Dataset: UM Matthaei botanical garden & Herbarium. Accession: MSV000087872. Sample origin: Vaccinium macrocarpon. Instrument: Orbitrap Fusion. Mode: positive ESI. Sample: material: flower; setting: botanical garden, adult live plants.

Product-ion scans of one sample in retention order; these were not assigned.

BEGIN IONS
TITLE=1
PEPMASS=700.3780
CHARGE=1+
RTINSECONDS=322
700.378 100
670.570 5
538.323 28
425.309 3
368.940 4
162.040 4
133.157 3
118.971 3
82.914 3
60.984 3
END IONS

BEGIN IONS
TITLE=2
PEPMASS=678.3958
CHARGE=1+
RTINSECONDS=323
516.343 58
418.270 5
401.244 6
340.296 100
336.109 5
322.285 24
225.195 8
224.182 4
177.054 40
83.874 4
END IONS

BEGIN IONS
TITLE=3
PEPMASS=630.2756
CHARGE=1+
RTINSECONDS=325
359.111 8
341.101 30
213.075 5
195.065 11
177.054 10
165.054 5
147.044 100
END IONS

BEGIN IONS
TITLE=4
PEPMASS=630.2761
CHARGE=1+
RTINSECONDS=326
621.030 7
608.479 7
549.414 9
408.885 7
341.103 31
195.065 16
177.054 8
166.005 8
147.044 100
144.082 7
END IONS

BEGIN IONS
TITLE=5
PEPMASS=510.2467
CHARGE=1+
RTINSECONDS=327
431.184 3
369.227 33
351.216 67
320.221 3
295.191 14
277.180 100
249.184 14
231.174 7
203.179 4
137.060 14
END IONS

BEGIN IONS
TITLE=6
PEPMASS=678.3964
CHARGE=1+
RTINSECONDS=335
516.343 56
418.268 7
402.276 4
401.243 7
340.296 100
322.284 16
290.737 3
269.221 5
225.197 8
177.054 43
END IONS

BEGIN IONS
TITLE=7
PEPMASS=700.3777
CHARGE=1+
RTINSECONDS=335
700.377 100
538.324 26
358.007 6
335.418 11
279.094 6
222.284 5
103.007 5
51.992 4
END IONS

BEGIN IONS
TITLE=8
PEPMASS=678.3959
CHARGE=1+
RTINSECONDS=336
516.342 66
418.268 6
401.243 8
340.337 6
340.296 100
322.285 19
312.232 3
269.221 8
225.196 6
177.055 41
END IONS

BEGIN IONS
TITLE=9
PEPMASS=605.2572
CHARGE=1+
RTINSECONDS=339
605.253 100
513.440 5
482.823 5
443.260 10
443.203 14
164.816 4
113.030 4
74.975 4
53.959 4
END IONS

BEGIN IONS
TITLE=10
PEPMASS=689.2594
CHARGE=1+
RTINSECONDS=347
385.169 7
345.133 98
344.657 7
303.086 55
198.020 7
193.086 100
165.055 36
151.039 10
144.114 8
123.044 23
END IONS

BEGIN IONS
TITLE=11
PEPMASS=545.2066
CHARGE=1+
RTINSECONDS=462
295.188 5
281.173 3
227.083 100
191.106 4
183.057 4
177.088 13
169.062 7
161.096 6
135.080 16
113.000 96
END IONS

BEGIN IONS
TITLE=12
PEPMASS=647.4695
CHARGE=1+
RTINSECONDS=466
413.285 7
341.229 5
325.196 7
295.187 34
269.171 9
253.140 20
223.130 56
207.099 28
193.119 49
177.088 100
END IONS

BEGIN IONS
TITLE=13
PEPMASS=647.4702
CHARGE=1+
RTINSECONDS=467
413.287 4
325.199 6
295.187 37
269.172 6
265.177 5
253.140 14
223.130 48
207.099 26
193.120 50
177.088 100
END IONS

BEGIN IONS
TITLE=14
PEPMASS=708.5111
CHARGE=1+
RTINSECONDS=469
663.453 55
607.390 85
551.328 100
495.265 98
439.201 16
323.320 5
253.098 5
184.074 5
137.005 5
119.897 5
END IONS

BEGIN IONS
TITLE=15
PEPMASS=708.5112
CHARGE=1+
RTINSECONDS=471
663.454 55
636.695 5
607.391 87
588.356 5
551.329 100
495.265 98
439.203 11
253.252 4
112.116 4
101.071 5
END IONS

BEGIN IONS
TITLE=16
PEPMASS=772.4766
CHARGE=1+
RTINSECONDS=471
631.455 5
613.446 29
351.216 7
337.274 9
295.190 8
277.180 45
249.185 4
231.174 4
184.073 100
137.060 8
END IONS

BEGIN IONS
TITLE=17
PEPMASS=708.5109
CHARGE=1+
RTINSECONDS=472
663.453 51
607.389 86
551.327 100
495.265 72
439.204 9
377.327 4
222.785 3
85.001 3
58.958 3
END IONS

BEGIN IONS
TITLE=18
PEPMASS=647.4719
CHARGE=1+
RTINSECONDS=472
647.473 25
519.366 7
413.286 21
337.234 13
295.188 17
253.141 21
223.130 46
207.099 26
193.120 44
177.088 100
END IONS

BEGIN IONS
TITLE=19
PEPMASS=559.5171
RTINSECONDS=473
559.517 100
518.456 4
413.287 6
367.245 4
295.187 10
207.099 5
193.119 4
177.088 19
168.102 3
151.075 4
END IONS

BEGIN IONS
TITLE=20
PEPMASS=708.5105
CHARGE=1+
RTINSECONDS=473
663.452 58
607.392 93
551.328 100
495.266 98
446.318 4
439.203 12
232.112 4
228.973 4
217.749 4
184.073 7
END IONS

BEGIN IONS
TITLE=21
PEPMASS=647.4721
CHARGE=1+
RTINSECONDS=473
647.479 30
413.285 20
367.244 10
337.234 15
295.187 8
253.141 30
223.130 37
207.099 26
193.119 43
177.088 100
END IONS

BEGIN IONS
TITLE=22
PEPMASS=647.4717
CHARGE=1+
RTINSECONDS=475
647.464 18
413.288 12
367.245 12
337.235 20
269.173 7
253.140 25
223.130 43
207.099 25
193.119 41
177.088 100
END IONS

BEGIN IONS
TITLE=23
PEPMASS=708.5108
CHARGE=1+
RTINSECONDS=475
698.119 3
663.452 61
607.390 91
551.329 100
549.465 3
495.266 88
439.202 13
184.073 6
150.855 3
101.071 4
END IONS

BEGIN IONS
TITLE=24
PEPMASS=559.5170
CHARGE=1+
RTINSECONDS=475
559.517 100
413.287 9
337.234 5
295.188 10
223.130 4
207.098 7
193.119 5
177.088 34
168.102 6
151.075 10
END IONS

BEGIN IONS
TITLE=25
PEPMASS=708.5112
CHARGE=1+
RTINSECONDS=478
663.452 56
607.391 88
551.328 100
540.057 4
523.032 3
495.265 88
490.181 3
439.204 13
255.299 4
115.876 3
END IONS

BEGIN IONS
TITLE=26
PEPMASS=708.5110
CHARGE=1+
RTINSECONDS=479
679.732 3
663.453 56
607.390 80
551.328 100
495.266 86
439.204 9
293.062 3
157.992 3
95.022 3
57.071 3
END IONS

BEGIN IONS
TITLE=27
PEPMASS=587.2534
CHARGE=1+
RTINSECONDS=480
227.083 100
211.109 6
191.106 3
183.057 4
173.096 2
155.047 18
135.080 16
98.984 87
END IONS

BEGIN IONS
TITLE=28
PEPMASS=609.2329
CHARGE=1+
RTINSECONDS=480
609.233 100
591.261 10
573.258 37
553.169 7
531.236 7
517.195 10
443.125 4
233.091 9
177.029 4
165.091 7
END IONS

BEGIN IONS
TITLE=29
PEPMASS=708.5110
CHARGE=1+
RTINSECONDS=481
663.453 63
607.391 85
567.339 3
551.328 100
495.265 99
485.337 3
439.204 16
425.215 3
216.752 3
184.072 3
END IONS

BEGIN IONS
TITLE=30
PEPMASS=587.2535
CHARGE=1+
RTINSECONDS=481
227.083 75
211.109 8
161.096 18
155.047 21
135.080 14
98.985 100
END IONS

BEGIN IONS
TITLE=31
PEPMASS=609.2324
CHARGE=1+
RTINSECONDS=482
609.235 100
591.262 4
573.259 36
553.173 6
531.238 3
517.195 8
443.122 4
233.091 19
177.029 5
165.091 4
END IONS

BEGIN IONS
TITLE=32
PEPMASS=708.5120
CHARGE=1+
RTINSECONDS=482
670.663 4
663.452 57
607.390 80
596.072 4
551.328 100
495.266 81
492.753 4
439.202 11
184.073 4
133.086 3
END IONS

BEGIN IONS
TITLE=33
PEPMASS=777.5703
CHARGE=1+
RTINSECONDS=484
311.218 6
309.203 5
295.188 11
265.177 7
239.161 13
223.130 62
209.150 9
207.098 8
193.120 100
177.088 82
END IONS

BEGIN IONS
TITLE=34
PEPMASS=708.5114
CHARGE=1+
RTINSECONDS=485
663.455 69
643.548 5
607.390 93
551.329 100
515.493 4
495.266 92
439.202 9
57.070 3
53.073 3
END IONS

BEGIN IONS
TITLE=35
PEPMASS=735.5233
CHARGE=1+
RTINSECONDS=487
269.173 16
253.140 24
239.160 6
223.130 100
207.099 21
193.120 67
184.073 9
177.088 78
89.060 6
59.050 5
END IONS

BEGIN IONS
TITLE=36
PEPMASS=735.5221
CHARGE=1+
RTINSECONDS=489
269.172 14
253.140 22
239.162 6
223.130 100
207.099 26
193.120 66
184.074 7
177.088 74
131.107 5
59.050 5
END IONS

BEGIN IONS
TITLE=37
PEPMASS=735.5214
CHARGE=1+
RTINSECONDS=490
269.172 12
267.156 6
253.140 19
239.161 7
223.130 100
207.099 25
193.120 71
184.073 11
177.088 74
131.106 7
END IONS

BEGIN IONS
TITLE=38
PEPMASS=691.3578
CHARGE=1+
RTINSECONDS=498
691.356 100
635.295 6
481.255 26
295.188 6
269.172 8
253.140 14
223.130 31
207.099 8
193.120 22
177.088 35
END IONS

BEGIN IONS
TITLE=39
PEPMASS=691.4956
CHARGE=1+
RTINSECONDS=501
341.230 4
295.187 18
269.172 10
265.177 6
253.140 22
223.130 84
207.099 28
193.119 68
177.088 100
131.107 4
END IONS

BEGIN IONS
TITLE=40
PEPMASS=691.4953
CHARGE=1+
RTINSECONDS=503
295.188 18
269.172 11
265.177 5
253.140 22
239.161 4
223.130 81
207.099 29
193.120 69
177.088 100
131.107 4
END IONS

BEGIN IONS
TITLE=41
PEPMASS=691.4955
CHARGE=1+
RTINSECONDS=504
295.187 21
269.171 7
267.156 5
265.178 5
253.141 18
223.130 82
207.099 29
193.119 72
177.088 100
131.106 5
END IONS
